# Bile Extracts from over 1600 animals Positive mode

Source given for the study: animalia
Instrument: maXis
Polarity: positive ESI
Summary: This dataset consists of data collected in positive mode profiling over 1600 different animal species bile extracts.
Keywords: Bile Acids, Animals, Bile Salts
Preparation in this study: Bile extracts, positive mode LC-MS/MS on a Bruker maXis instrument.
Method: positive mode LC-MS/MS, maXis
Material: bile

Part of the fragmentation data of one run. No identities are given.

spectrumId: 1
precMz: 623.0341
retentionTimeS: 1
Mz: [540.005, 623.031, 477.988, 558.016, 393.969, 455.986, 475.995, 413.976, 415.969, 541.004, 331.951, 351.963, 289.947, 353.958]
rel: [100, 95, 42, 37, 25, 23, 23, 17, 17, 11, 10, 10, 8, 7]

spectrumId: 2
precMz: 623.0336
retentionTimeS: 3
Mz: [540.006, 623.031, 477.988, 558.016, 455.987, 393.968, 475.991, 413.980, 541.007, 415.970, 331.953, 351.958, 457.983, 289.940]
rel: [100, 88, 43, 34, 24, 24, 23, 16, 13, 13, 11, 9, 7, 7]

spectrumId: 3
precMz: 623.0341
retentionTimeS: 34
Mz: [540.005, 623.033, 477.988, 558.018, 475.993, 455.986, 393.973, 415.970, 413.978, 331.953, 541.004, 478.990, 351.962, 457.976]
rel: [100, 79, 39, 30, 23, 22, 20, 14, 13, 12, 12, 8, 8, 7]

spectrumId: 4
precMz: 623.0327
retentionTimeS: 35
Mz: [540.005, 623.031, 477.987, 558.015, 475.993, 455.985, 393.965, 413.974, 415.970, 331.953, 351.960, 541.008, 329.957, 457.986]
rel: [100, 78, 42, 32, 25, 22, 19, 18, 14, 12, 11, 11, 8, 8]

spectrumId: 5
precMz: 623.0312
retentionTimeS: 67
Mz: [540.005, 623.032, 477.989, 558.017, 393.967, 475.994, 455.987, 413.976, 415.969, 331.953, 541.006, 351.956, 289.947, 457.986]
rel: [100, 99, 37, 35, 23, 22, 21, 19, 14, 14, 13, 11, 8, 8]

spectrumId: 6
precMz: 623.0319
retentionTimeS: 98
Mz: [623.030, 540.006, 477.988, 558.020, 393.970, 475.992, 455.990, 415.971, 331.949, 413.973, 541.014, 289.941, 457.984, 351.957]
rel: [100, 97, 46, 26, 25, 24, 21, 17, 15, 15, 13, 11, 10, 9]

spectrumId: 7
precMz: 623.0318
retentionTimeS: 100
Mz: [540.005, 623.032, 477.989, 558.020, 393.966, 455.987, 415.974, 475.991, 413.974, 331.952, 541.011, 351.958, 289.942, 457.978]
rel: [100, 93, 46, 31, 24, 19, 19, 18, 15, 14, 12, 10, 9, 7]

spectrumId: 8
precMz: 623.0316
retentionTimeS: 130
Mz: [540.007, 623.031, 477.990, 558.019, 393.973, 475.998, 455.983, 413.978, 331.952, 415.972, 541.011, 351.959, 457.977, 289.942]
rel: [100, 100, 38, 33, 27, 23, 19, 17, 14, 13, 12, 9, 8, 6]

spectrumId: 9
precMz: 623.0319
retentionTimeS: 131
Mz: [623.032, 540.007, 477.989, 558.017, 475.991, 455.991, 393.968, 413.978, 331.953, 415.970, 541.010, 351.956, 478.991, 289.937]
rel: [100, 98, 44, 38, 28, 23, 20, 18, 17, 15, 13, 12, 8, 7]

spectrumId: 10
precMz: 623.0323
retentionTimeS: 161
Mz: [540.005, 623.034, 477.990, 558.016, 393.970, 475.996, 455.989, 413.977, 331.952, 541.009, 415.968, 457.983, 351.961, 333.948]
rel: [100, 88, 36, 31, 23, 21, 18, 15, 14, 13, 13, 11, 10, 8]

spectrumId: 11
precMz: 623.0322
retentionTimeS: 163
Mz: [540.004, 623.033, 477.988, 558.014, 393.971, 455.986, 475.994, 331.952, 413.977, 415.969, 541.013, 351.963, 289.945, 287.949]
rel: [100, 94, 42, 37, 25, 24, 24, 16, 15, 14, 12, 11, 10, 7]

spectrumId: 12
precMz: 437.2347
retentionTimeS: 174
Mz: [102.057, 194.009, 217.118, 274.213, 139.088, 266.156, 364.288, 192.120, 204.109, 235.068]
rel: [100, 68, 63, 60, 51, 51, 51, 50, 50, 50]

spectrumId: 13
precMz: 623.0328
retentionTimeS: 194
Mz: [540.006, 623.033, 477.990, 558.017, 393.968, 475.995, 455.987, 413.978, 415.973, 331.953, 541.009, 351.957, 329.962, 289.945]
rel: [100, 83, 42, 35, 25, 24, 23, 21, 15, 14, 12, 10, 7, 6]

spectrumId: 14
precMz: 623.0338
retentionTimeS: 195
Mz: [540.007, 623.030, 477.990, 558.018, 475.993, 393.972, 455.985, 413.977, 415.970, 331.957, 351.959, 541.007, 287.949, 289.942]
rel: [100, 82, 39, 36, 28, 28, 24, 16, 15, 13, 10, 9, 7, 7]

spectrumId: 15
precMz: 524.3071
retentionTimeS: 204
Mz: [229.156, 297.216, 314.243, 136.075, 235.141, 332.254, 129.102, 350.266, 263.146, 315.225, 216.139, 295.201, 298.230, 470.294]
rel: [100, 30, 27, 25, 22, 14, 13, 12, 11, 11, 11, 10, 9, 9]

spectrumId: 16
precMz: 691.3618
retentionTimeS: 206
Mz: [344.179, 227.105, 199.110, 120.082, 491.244, 201.127, 229.113, 245.130, 330.183, 183.107, 173.129, 330.157, 217.142, 326.169]
rel: [100, 91, 45, 38, 25, 19, 19, 18, 17, 17, 14, 13, 12, 12]

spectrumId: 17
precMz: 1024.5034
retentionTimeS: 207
Mz: [502.214, 503.215, 376.228, 504.208, 405.164, 263.136, 245.129, 649.275, 484.201, 502.112, 1024.516, 473.232, 501.983]
rel: [100, 36, 14, 13, 11, 9, 9, 7, 6, 5, 5, 4, 4]

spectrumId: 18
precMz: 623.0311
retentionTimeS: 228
Mz: [540.006, 623.033, 477.985, 558.016, 475.994, 393.971, 455.987, 413.977, 415.970, 331.959, 541.010, 457.984, 289.943, 351.961]
rel: [100, 73, 36, 29, 23, 21, 20, 14, 14, 13, 11, 9, 8, 8]

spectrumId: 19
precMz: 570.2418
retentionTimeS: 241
Mz: [570.243, 552.226, 553.241, 534.219, 500.265, 147.114, 148.005, 555.322, 269.145, 518.233, 491.332, 267.199, 340.261, 523.271]
rel: [100, 16, 6, 5, 5, 5, 4, 4, 4, 4, 4, 4, 4, 4]

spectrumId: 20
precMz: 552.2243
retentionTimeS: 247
Mz: [552.231, 516.247, 148.004, 534.227, 375.213, 500.237, 234.005, 199.993, 375.252, 173.133, 202.006, 498.242, 283.246, 311.059]
rel: [100, 18, 17, 12, 10, 10, 9, 7, 7, 6, 6, 6, 6, 6]

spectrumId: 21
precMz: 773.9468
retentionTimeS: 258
Mz: [480.276, 481.279, 498.288, 482.279, 462.267, 516.297]
rel: [100, 29, 11, 9, 6, 4]

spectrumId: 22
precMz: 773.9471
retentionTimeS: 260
Mz: [480.276, 481.280, 498.287, 482.279, 462.267, 516.299]
rel: [100, 30, 11, 9, 7, 5]

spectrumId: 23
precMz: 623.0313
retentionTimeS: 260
Mz: [540.006, 623.032, 477.990, 558.017, 393.970, 475.993, 455.987, 415.973, 413.977, 351.961, 331.951, 541.008, 289.946, 457.985]
rel: [100, 97, 35, 32, 21, 20, 18, 15, 13, 12, 10, 10, 6, 6]

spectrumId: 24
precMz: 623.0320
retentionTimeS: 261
Mz: [540.007, 623.032, 477.990, 558.016, 393.970, 475.994, 455.987, 415.972, 331.955, 413.974, 541.010, 289.944, 351.958, 457.983]
rel: [100, 98, 44, 35, 27, 25, 19, 15, 15, 13, 11, 10, 8, 7]

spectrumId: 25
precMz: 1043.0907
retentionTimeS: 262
Mz: [480.278, 538.281, 498.285, 516.300, 539.280, 481.281, 517.301, 499.289, 520.266, 482.283, 540.271]
rel: [100, 87, 35, 29, 27, 23, 9, 8, 8, 6, 6]

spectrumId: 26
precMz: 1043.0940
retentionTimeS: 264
Mz: [480.278, 538.282, 498.287, 539.287, 516.300, 481.278, 482.281, 520.274, 499.291, 540.289, 517.282, 540.243, 480.171, 462.269]
rel: [100, 88, 40, 32, 29, 25, 10, 9, 9, 9, 8, 5, 5, 4]

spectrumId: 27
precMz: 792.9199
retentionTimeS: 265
Mz: [480.273, 481.277, 538.278, 462.267, 498.278, 337.246, 482.284, 520.267, 539.268, 463.274, 518.206, 201.172, 502.232, 161.133]
rel: [100, 28, 26, 15, 14, 12, 11, 8, 8, 7, 6, 6, 6, 5]

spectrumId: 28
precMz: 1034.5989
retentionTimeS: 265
Mz: [480.277, 481.280, 498.289, 516.300, 499.290, 482.282, 517.299, 538.284]
rel: [100, 34, 29, 19, 10, 10, 6, 5]

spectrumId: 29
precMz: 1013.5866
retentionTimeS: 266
Mz: [480.277, 481.280, 462.266, 337.255, 498.287, 482.280, 208.067, 463.268, 464.270, 480.154]
rel: [100, 30, 26, 14, 13, 9, 7, 5, 4, 4]

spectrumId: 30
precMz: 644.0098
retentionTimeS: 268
Mz: [554.244, 572.259, 644.013, 555.239, 595.275, 556.253, 556.210, 604.580, 573.261, 554.115, 214.141, 255.185]
rel: [100, 35, 24, 19, 8, 7, 6, 5, 5, 4, 4, 4]

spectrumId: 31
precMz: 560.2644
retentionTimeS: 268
Mz: [560.260, 558.245, 557.241, 169.983, 126.013, 159.122, 539.237, 504.275, 558.127, 241.156, 254.198, 524.224, 145.095, 202.178]
rel: [100, 6, 4, 4, 3, 3, 3, 3, 3, 3, 3, 3, 3, 3]

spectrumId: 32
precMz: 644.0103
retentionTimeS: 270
Mz: [554.244, 555.256, 572.260, 572.219, 574.257, 556.260, 644.006, 537.238, 536.210, 573.272, 554.138, 129.092, 536.255, 556.219]
rel: [100, 31, 29, 14, 11, 11, 10, 9, 9, 9, 6, 6, 5, 5]

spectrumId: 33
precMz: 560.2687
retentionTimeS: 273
Mz: [558.235, 504.320, 199.148, 379.282, 173.131, 504.234, 133.100, 159.124, 506.291, 342.164, 554.256, 250.111, 227.184, 253.187]
rel: [100, 90, 88, 74, 63, 62, 56, 55, 53, 51, 50, 49, 49, 46]

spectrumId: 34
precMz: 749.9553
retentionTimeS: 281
Mz: [464.281, 465.285, 482.292, 466.280, 339.268]
rel: [100, 31, 14, 9, 4]

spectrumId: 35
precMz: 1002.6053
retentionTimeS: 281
Mz: [464.281, 465.285, 482.292, 466.284]
rel: [100, 33, 13, 10]

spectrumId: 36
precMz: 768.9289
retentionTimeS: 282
Mz: [464.282, 465.284, 522.277, 504.265, 466.281, 502.231, 486.259, 523.287, 482.293, 339.272, 201.160, 505.278]
rel: [100, 28, 20, 10, 9, 7, 7, 7, 7, 6, 5, 5]

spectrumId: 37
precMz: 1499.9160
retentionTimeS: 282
Mz: [464.283, 482.291, 999.604, 500.305, 483.295, 465.285, 1000.608, 1001.607, 501.313, 484.294, 466.273, 482.210, 981.579, 502.308]
rel: [100, 84, 49, 37, 32, 32, 28, 16, 12, 10, 10, 9, 6, 6]

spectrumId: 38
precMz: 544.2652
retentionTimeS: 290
Mz: [544.263, 148.002, 542.238, 377.166, 367.263, 527.262, 188.928]
rel: [100, 12, 10, 5, 4, 4, 4]

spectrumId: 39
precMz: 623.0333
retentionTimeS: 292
Mz: [540.006, 623.031, 477.993, 558.017, 455.987, 475.993, 393.966, 413.977, 331.953, 415.974, 289.943, 351.957, 541.012, 373.964]
rel: [100, 78, 41, 33, 23, 22, 21, 16, 14, 14, 10, 9, 9, 6]

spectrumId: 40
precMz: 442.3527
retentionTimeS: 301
Mz: [442.349, 144.102, 109.101, 245.229, 107.083, 121.100, 263.235, 135.116, 103.033, 165.165, 440.321, 339.217, 149.128, 95.081]
rel: [100, 11, 9, 7, 6, 6, 6, 5, 5, 4, 4, 4, 3, 3]

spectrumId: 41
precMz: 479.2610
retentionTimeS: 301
Mz: [479.262, 175.073, 175.152, 391.189, 147.113, 206.051, 135.115, 337.260, 203.189, 191.143, 161.129, 126.022, 211.139, 295.209]
rel: [100, 11, 11, 10, 10, 10, 9, 9, 9, 8, 8, 8, 8, 7]

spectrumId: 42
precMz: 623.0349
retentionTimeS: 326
Mz: [540.005, 623.033, 477.990, 558.017, 475.993, 393.971, 455.987, 415.973, 413.975, 331.951, 541.011, 289.944, 457.978, 351.962]
rel: [100, 91, 38, 35, 24, 23, 19, 16, 15, 11, 11, 8, 8, 7]

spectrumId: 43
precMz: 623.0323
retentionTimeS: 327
Mz: [540.007, 623.030, 477.990, 558.021, 393.969, 475.991, 413.980, 455.986, 415.972, 331.953, 541.013, 351.960, 329.955, 289.941]
rel: [100, 78, 42, 37, 25, 21, 20, 20, 16, 15, 13, 12, 8, 7]

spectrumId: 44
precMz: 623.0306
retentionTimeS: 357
Mz: [623.032, 540.005, 558.019, 477.983, 393.972, 475.989, 455.985, 415.977, 331.955, 541.011, 413.970, 351.960, 289.938, 457.983]
rel: [100, 96, 38, 37, 26, 25, 19, 17, 16, 14, 13, 11, 9, 8]

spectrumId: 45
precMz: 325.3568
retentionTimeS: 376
Mz: [325.360, 233.037, 186.222, 130.158, 145.046, 269.296, 153.065, 152.063, 251.051, 202.105, 316.820]
rel: [100, 14, 12, 10, 7, 7, 7, 5, 5, 5, 4]

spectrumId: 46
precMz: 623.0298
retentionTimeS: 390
Mz: [540.006, 623.030, 558.019, 477.990, 393.970, 475.992, 455.986, 413.979, 541.008, 331.951, 415.967, 351.962, 539.920, 289.945]
rel: [100, 85, 42, 41, 36, 22, 20, 17, 15, 13, 13, 10, 10, 10]

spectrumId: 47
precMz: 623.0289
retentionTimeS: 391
Mz: [540.005, 623.034, 477.989, 558.019, 475.992, 455.985, 393.968, 413.973, 331.956, 415.972, 351.960, 541.011, 289.943, 287.954]
rel: [100, 82, 46, 37, 28, 22, 20, 17, 16, 15, 15, 14, 9, 8]

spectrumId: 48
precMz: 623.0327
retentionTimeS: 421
Mz: [540.006, 623.031, 477.987, 393.972, 455.991, 558.014, 475.996, 331.950, 541.012, 413.976, 457.980, 415.972, 351.951, 289.933]
rel: [100, 94, 40, 30, 30, 29, 19, 17, 15, 14, 13, 13, 10, 10]

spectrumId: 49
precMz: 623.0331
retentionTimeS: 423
Mz: [540.006, 623.033, 477.994, 558.013, 455.988, 475.991, 393.971, 415.975, 413.972, 289.943, 351.959, 541.006, 184.075, 457.987]
rel: [100, 79, 38, 31, 21, 21, 18, 16, 15, 13, 10, 10, 10, 8]

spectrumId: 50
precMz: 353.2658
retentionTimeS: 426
Mz: [184.074, 264.271, 265.268, 124.999, 256.239]
rel: [100, 47, 12, 11, 4]

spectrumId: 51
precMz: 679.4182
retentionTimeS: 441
Mz: [679.421, 184.073, 301.175, 134.990, 206.970, 243.092, 185.084, 371.230, 340.981, 519.248, 372.153]
rel: [100, 45, 8, 5, 5, 5, 5, 5, 5, 5, 5]

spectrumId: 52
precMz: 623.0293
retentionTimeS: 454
Mz: [540.006, 623.028, 558.022, 477.987, 475.999, 455.986, 393.971, 413.973, 415.978, 331.952, 539.930, 541.004, 351.963, 287.950]
rel: [100, 91, 36, 34, 28, 26, 22, 19, 17, 17, 15, 13, 12, 10]

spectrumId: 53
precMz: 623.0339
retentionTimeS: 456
Mz: [623.033, 540.005, 477.989, 558.014, 413.977, 455.985, 393.962, 475.988, 415.972, 351.961, 331.959, 269.939, 457.976, 287.953]
rel: [100, 96, 44, 27, 24, 21, 21, 19, 16, 14, 14, 9, 9, 8]

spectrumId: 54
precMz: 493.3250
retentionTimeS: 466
Mz: [493.331, 184.072, 184.047, 184.889]
rel: [100, 17, 6, 4]

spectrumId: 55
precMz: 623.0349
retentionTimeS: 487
Mz: [623.029, 540.005, 393.966, 477.992, 558.014, 455.986, 475.985, 413.978, 415.970, 331.959, 351.947, 541.008, 416.951, 331.897]
rel: [100, 83, 35, 30, 30, 21, 18, 16, 13, 11, 8, 8, 6, 6]

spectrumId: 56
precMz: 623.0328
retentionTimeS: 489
Mz: [540.004, 623.029, 477.991, 393.971, 558.016, 455.992, 413.978, 331.953, 475.988, 415.972, 351.958, 289.944, 457.985, 541.005]
rel: [100, 85, 49, 35, 34, 23, 22, 21, 21, 20, 14, 11, 10, 9]

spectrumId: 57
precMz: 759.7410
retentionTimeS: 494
Mz: [184.073, 391.364, 392.368, 185.077]
rel: [100, 56, 13, 5]

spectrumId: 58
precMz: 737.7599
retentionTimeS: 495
Mz: [184.073, 369.381, 370.384, 185.079, 158.191]
rel: [100, 83, 23, 7, 5]

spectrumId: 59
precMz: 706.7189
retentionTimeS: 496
Mz: [184.073, 369.381, 370.384, 185.077, 158.194, 411.941, 186.220, 125.000, 369.282]
rel: [100, 66, 19, 12, 6, 5, 5, 4, 4]

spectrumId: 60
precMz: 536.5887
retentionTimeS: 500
Mz: [536.584, 130.156, 169.073, 211.222, 239.252, 158.163, 184.180, 282.275, 128.955]
rel: [100, 12, 8, 7, 7, 6, 5, 5, 4]

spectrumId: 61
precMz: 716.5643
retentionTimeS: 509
Mz: [184.073, 264.266, 264.211, 265.263, 518.477, 282.277, 252.266, 506.506, 283.285, 252.884, 536.514, 282.257, 216.923, 184.888]
rel: [100, 74, 11, 11, 11, 10, 8, 8, 7, 7, 6, 6, 6, 6]

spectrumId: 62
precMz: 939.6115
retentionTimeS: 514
Mz: [937.585, 661.390, 184.070, 305.974, 146.981, 528.314, 164.005, 452.254, 270.978, 420.879, 501.441, 808.610]
rel: [100, 30, 24, 18, 15, 15, 14, 14, 14, 13, 13, 13]

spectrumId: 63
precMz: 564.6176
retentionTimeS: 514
Mz: [564.614, 130.158, 184.082, 211.218, 184.898, 380.405, 328.356, 315.907, 221.917]
rel: [100, 36, 10, 8, 8, 6, 5, 5, 5]

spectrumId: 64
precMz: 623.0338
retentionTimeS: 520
Mz: [540.007, 623.032, 477.993, 558.019, 413.976, 455.992, 475.985, 541.016, 393.972, 415.970, 331.956, 351.963, 289.944, 353.956]
rel: [100, 86, 44, 33, 20, 19, 19, 18, 16, 11, 10, 9, 9, 9]

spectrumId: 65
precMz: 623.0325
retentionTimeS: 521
Mz: [623.029, 540.005, 477.992, 475.993, 558.025, 455.994, 393.968, 415.979, 413.979, 351.961, 331.954, 333.937, 289.950, 419.398]
rel: [100, 97, 44, 31, 30, 20, 19, 17, 16, 16, 15, 12, 12, 12]

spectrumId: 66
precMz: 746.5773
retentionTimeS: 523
Mz: [184.073, 349.051, 606.559, 419.384, 605.546, 605.487, 267.257, 185.072, 184.021, 744.583, 603.528, 121.101, 259.988, 336.925]
rel: [100, 15, 12, 10, 10, 8, 7, 7, 5, 5, 4, 4, 4, 4]

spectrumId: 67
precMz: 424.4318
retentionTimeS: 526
Mz: [130.161, 268.299, 269.301, 184.202, 212.239, 214.254, 229.231, 173.172, 203.052, 268.239, 214.194, 186.204, 213.244, 131.170]
rel: [100, 97, 49, 35, 24, 14, 10, 9, 8, 7, 7, 7, 7, 6]

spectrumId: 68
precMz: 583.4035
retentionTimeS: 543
Mz: [447.424, 448.433, 425.443, 447.375, 176.060, 581.468, 447.328, 158.964, 242.939]
rel: [100, 31, 18, 17, 9, 6, 5, 4, 4]

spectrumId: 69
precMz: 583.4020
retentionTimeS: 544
Mz: [447.429, 448.433, 158.967, 425.434, 447.348, 158.189, 107.971, 170.047, 252.888, 391.177]
rel: [100, 17, 15, 11, 10, 7, 6, 6, 5, 5]

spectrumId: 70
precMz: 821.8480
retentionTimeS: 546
Mz: [397.416, 425.446, 398.410, 226.958, 426.453, 184.074, 425.384, 186.225, 397.354, 427.450, 214.256, 158.964, 223.888, 186.182]
rel: [100, 84, 32, 24, 16, 15, 15, 15, 14, 11, 10, 8, 5, 4]

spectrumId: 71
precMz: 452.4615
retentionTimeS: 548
Mz: [268.298, 158.188, 452.463, 240.266, 269.306, 186.219, 241.271, 159.191, 97.102, 184.892, 212.230]
rel: [100, 55, 38, 27, 25, 12, 8, 6, 5, 5, 5]

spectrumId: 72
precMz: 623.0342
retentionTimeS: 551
Mz: [540.006, 623.032, 477.986, 558.010, 393.965, 455.981, 475.992, 541.009, 413.975, 331.955, 457.974, 415.970, 289.942, 352.927]
rel: [100, 82, 41, 35, 34, 29, 28, 19, 19, 18, 17, 17, 11, 9]

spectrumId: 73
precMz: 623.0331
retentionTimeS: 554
Mz: [540.004, 623.032, 477.977, 393.971, 558.013, 475.984, 351.941, 331.946, 226.955, 353.957, 413.955, 539.937, 541.003, 289.944]
rel: [100, 69, 32, 31, 30, 22, 15, 11, 11, 10, 10, 9, 9, 9]

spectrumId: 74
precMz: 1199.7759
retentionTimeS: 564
Mz: [1199.773, 1197.750, 1197.564, 279.036, 729.277, 564.214]
rel: [100, 5, 3, 3, 3, 3]

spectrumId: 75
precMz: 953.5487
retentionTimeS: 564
Mz: [563.225, 619.285, 731.421, 564.227, 675.344, 415.169, 676.354, 149.061, 732.415, 620.295, 163.111, 471.221, 677.383, 565.244]
rel: [100, 45, 29, 28, 26, 23, 22, 18, 16, 16, 13, 9, 9, 7]

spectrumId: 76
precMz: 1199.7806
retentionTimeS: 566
Mz: [1199.783, 1197.774, 842.402, 287.009]
rel: [100, 8, 6, 6]

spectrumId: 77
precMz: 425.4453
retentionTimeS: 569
Mz: [425.445, 186.221, 214.250, 256.263, 200.194, 215.260, 228.226, 158.194, 182.195, 162.048, 187.229, 184.889, 257.244, 284.295]
rel: [100, 35, 35, 17, 5, 5, 4, 3, 3, 3, 3, 3, 3, 3]

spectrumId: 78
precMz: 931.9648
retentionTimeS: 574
Mz: [453.476, 479.492, 480.495, 454.479, 475.459, 268.298, 186.224, 481.497, 476.461, 455.482]
rel: [100, 97, 33, 30, 12, 9, 8, 6, 6, 6]

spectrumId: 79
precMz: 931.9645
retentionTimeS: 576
Mz: [453.476, 479.490, 480.493, 454.478, 475.457, 186.222, 476.463, 268.300, 481.496, 455.482, 226.951]
rel: [100, 86, 27, 25, 8, 7, 7, 7, 5, 5, 4]

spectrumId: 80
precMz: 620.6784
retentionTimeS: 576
Mz: [620.681, 540.008, 477.986, 476.009, 558.009, 393.971, 413.974, 455.986, 287.959, 478.982, 539.937, 204.979, 211.222, 455.953]
rel: [100, 14, 10, 6, 5, 5, 4, 3, 3, 3, 3, 3, 3, 3]

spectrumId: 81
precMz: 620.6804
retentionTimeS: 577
Mz: [620.678, 540.009, 477.981, 558.016, 393.969, 413.975, 541.016, 455.972, 475.990, 351.945, 411.969, 289.940, 457.991, 494.001]
rel: [100, 24, 12, 10, 6, 6, 5, 5, 5, 5, 5, 4, 4, 4]

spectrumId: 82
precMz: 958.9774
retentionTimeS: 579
Mz: [479.492, 480.489, 268.299, 226.952, 479.385]
rel: [100, 28, 11, 6, 4]

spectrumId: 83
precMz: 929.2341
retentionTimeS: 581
Mz: [479.492, 453.476, 480.489, 454.480, 226.954, 186.220, 216.915, 268.297, 929.235, 158.960, 475.424, 286.960, 227.958, 286.994]
rel: [100, 75, 25, 24, 22, 12, 9, 9, 9, 9, 8, 7, 6, 6]

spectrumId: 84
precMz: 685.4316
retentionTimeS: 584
Mz: [685.433, 226.945]
rel: [100, 1]

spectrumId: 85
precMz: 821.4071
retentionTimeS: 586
Mz: [685.434, 686.441, 687.439]
rel: [100, 47, 10]

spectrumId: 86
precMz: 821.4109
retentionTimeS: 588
Mz: [685.436, 686.437, 686.365, 687.449, 216.915, 226.952, 226.933]
rel: [100, 60, 11, 10, 8, 4, 4]

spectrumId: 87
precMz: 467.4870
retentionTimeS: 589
Mz: [186.222, 256.300, 228.276, 187.227, 214.251, 176.062, 257.285, 163.051, 184.898, 113.138, 282.249, 258.304]
rel: [100, 79, 43, 42, 33, 27, 21, 18, 17, 16, 16, 16]

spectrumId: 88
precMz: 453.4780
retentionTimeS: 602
Mz: [453.477, 284.295, 186.214, 242.281, 214.253, 243.285, 215.261, 256.265, 162.021]
rel: [100, 45, 27, 27, 24, 12, 6, 6, 5]

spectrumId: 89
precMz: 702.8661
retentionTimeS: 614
Mz: [226.952, 158.964, 362.933, 135.001, 294.916, 162.056, 435.109, 200.956, 362.901, 230.924, 275.064, 184.060, 244.029, 290.900]
rel: [100, 32, 11, 8, 7, 7, 7, 6, 5, 5, 5, 5, 5, 5]

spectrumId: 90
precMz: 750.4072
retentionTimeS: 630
Mz: [709.377, 710.385, 711.372, 226.952, 712.347, 709.209, 158.964, 750.406, 270.982, 710.270, 711.236, 135.004, 693.360, 267.054]
rel: [100, 68, 52, 17, 14, 12, 10, 10, 9, 9, 9, 7, 6, 5]

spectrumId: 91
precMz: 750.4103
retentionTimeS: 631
Mz: [709.378, 711.378, 710.381, 712.381, 694.358, 270.972, 750.409, 216.918, 239.102, 710.183, 709.225, 226.953, 710.234]
rel: [100, 49, 43, 14, 6, 6, 5, 5, 4, 4, 4, 4, 4]
